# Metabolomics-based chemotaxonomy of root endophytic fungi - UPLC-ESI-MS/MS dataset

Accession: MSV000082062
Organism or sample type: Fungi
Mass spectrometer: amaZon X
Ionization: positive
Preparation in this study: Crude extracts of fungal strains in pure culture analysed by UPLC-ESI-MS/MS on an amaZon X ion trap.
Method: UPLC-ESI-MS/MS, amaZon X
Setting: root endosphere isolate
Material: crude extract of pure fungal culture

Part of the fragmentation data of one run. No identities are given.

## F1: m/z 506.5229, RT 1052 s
268.171:999 269.147:129 266.160:119 341.004:112 424.028:97 342.059:57 340.149:50 420.845:48 226.931:46 233.022:41 423.026:39 342.979:35 203.866:33 338.303:27

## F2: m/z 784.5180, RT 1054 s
765.507:999 533.170:625 406.022:533 700.693:513 641.366:509 738.612:471 644.459:447 702.211:319 599.518:310 504.678:307 721.149:275 521.272:256 782.543:238 644.722:190

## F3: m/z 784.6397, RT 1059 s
764.647:999 502.177:995 262.010:850 609.614:800 695.429:524 700.053:478 696.465:452 761.865:436 513.085:422 519.990:408 314.272:363 601.396:345 544.116:340 582.428:309

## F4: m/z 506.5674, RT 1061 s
268.158:999 423.915:243 341.043:142 269.147:127 424.089:104 424.825:103 266.056:99 343.006:93 226.813:84 212.928:79 198.999:68 341.982:64 436.087:57 270.315:54

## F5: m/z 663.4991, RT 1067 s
607.287:999 551.174:917 552.248:242 495.074:221 496.024:202 608.310:130 381.147:109 608.795:102 615.116:99 286.084:92 579.574:86 505.428:83 549.085:82 602.241:62

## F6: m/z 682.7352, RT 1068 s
210.046:999 228.011:766 569.053:471 455.053:306 637.835:273 644.959:253 601.089:222 636.703:215 210.959:206 580.928:160 387.052:137 597.398:130 419.085:130 634.522:120

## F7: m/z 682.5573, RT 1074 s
455.188:999 554.960:915 598.952:810 569.258:802 624.169:780 583.872:779 597.210:646 341.084:567 523.054:565 672.125:565 610.241:551 251.991:544 210.129:525 624.650:460

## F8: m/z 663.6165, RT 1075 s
607.340:999 551.219:764 496.123:378 495.151:342 608.277:186 382.003:121 333.946:117 552.103:116 581.994:99 415.053:98 510.358:92 615.994:90 590.428:87 588.807:86

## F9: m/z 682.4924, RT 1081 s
228.082:999 209.994:932 455.897:614 210.991:464 653.554:353 570.241:336 636.837:307 513.086:293 337.947:270 305.959:212 569.337:212 598.834:206 431.241:203 643.491:196

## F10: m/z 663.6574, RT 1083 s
607.287:999 551.212:590 552.209:279 495.080:163 448.900:109 551.767:95 599.053:81 600.897:78 550.141:70 616.990:70 581.026:66 549.313:65 495.987:62 639.053:57

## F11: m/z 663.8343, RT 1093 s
607.331:999 551.179:688 552.252:566 608.256:421 366.178:236 496.198:159 638.679:153 608.422:152 607.445:148 224.084:138 582.090:138 331.898:130 225.924:122 411.928:115

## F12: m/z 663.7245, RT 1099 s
551.219:999 607.352:769 495.073:337 333.958:214 496.012:186 552.240:184 615.587:76 602.206:75 332.022:73 606.647:71 610.897:63 335.022:61 647.366:60 661.180:59

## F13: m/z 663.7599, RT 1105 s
607.284:999 551.239:779 552.201:409 333.946:380 608.249:233 495.096:204 618.178:183 496.087:176 658.400:156 332.053:140 581.137:133 615.953:133 644.216:122 647.418:114

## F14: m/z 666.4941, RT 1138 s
336.152:999 552.146:982 608.276:760 333.859:688 311.145:656 359.741:643 647.276:641 593.071:580 334.135:546 648.484:535 428.002:523 609.514:479 357.959:467 334.880:465

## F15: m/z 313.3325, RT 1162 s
257.150:999 158.803:899 159.001:162 164.958:117 220.997:86 110.072:48 279.322:28
